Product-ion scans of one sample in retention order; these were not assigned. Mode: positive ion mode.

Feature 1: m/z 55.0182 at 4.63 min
strong (>30%): 53.003 53.039
medium (5-30%): 55.018
weak (<5%): 51.023

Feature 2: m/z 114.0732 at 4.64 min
strong (>30%): 72.937 90.948
medium (5-30%): 91.057 108.958
weak (<5%): 55.935 68.050 72.081 73.047 86.071

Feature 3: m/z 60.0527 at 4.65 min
strong (>30%): 60.053
weak (<5%): 54.006

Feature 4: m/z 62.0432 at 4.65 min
strong (>30%): 62.043
weak (<5%): 57.757 59.521

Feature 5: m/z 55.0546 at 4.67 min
strong (>30%): 53.039 55.055
medium (5-30%): 53.003
weak (<5%): 51.023

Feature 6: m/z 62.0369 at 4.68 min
strong (>30%): 62.037
weak (<5%): 50.064 55.884

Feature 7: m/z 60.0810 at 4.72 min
strong (>30%): 60.045 60.053 60.081
weak (<5%): 59.930

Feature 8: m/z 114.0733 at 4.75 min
strong (>30%): 72.937 90.948
medium (5-30%): 91.057 108.958
weak (<5%): 72.081 73.047 86.071

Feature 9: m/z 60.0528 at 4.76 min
strong (>30%): 60.053
weak (<5%): 54.006

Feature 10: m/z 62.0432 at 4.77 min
strong (>30%): 62.043
weak (<5%): 58.727 59.521

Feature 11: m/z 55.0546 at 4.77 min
strong (>30%): 53.039 55.055
medium (5-30%): 53.003
weak (<5%): 51.023 53.014

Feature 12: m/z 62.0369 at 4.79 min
strong (>30%): 62.037
weak (<5%): 52.200 56.523

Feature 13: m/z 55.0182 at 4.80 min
strong (>30%): 53.003 53.039
medium (5-30%): 51.023 55.018

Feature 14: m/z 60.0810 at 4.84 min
strong (>30%): 60.081
weak (<5%): 54.006

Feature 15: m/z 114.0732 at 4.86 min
strong (>30%): 72.937 90.948
medium (5-30%): 91.057 108.958
weak (<5%): 55.935 72.081 73.047

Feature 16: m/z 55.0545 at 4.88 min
strong (>30%): 53.039 55.055
medium (5-30%): 53.003
weak (<5%): 51.023

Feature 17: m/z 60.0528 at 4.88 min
strong (>30%): 60.053
weak (<5%): 51.080 54.006 57.032

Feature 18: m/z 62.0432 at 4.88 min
strong (>30%): 62.043
weak (<5%): 52.100 52.792 55.969 58.998

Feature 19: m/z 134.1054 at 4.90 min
strong (>30%): 86.096 88.103
medium (5-30%): 74.938 87.100 88.097 92.900 115.964 134.106
weak (<5%): 72.937 92.948

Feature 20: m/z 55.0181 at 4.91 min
strong (>30%): 53.003 53.039
medium (5-30%): 51.023 55.018

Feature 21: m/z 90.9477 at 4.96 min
strong (>30%): 72.937 90.948
medium (5-30%): 73.047 79.021
weak (<5%): 55.935 61.011 62.990 65.039 74.087 81.000

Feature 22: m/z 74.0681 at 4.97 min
strong (>30%): 56.058
medium (5-30%): 55.935 74.068
weak (<5%): 54.042 57.034

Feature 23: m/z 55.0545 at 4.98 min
strong (>30%): 53.039 55.055
medium (5-30%): 53.003
weak (<5%): 51.023

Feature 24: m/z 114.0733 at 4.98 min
strong (>30%): 72.937 90.948
medium (5-30%): 91.057 108.958
weak (<5%): 72.081 73.047

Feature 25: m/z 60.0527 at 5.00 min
strong (>30%): 60.053
weak (<5%): 54.006 56.990

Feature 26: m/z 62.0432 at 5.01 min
strong (>30%): 62.043
weak (<5%): 53.559

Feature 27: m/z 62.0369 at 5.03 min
strong (>30%): 62.037
medium (5-30%): 59.521

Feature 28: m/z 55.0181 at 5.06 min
strong (>30%): 53.003 53.039
medium (5-30%): 55.018
weak (<5%): 51.023

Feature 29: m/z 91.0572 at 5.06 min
strong (>30%): 72.937 91.058
medium (5-30%): 73.047 79.021 81.000
weak (<5%): 55.935 61.011 62.990 65.039 74.087

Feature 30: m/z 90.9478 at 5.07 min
strong (>30%): 72.937 73.047 90.948
medium (5-30%): 79.021 81.000
weak (<5%): 55.935 61.011 62.990 65.039 74.087

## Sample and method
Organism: Homo sapiens
Method: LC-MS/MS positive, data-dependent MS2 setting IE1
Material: serum (reference material SRM 971)
Data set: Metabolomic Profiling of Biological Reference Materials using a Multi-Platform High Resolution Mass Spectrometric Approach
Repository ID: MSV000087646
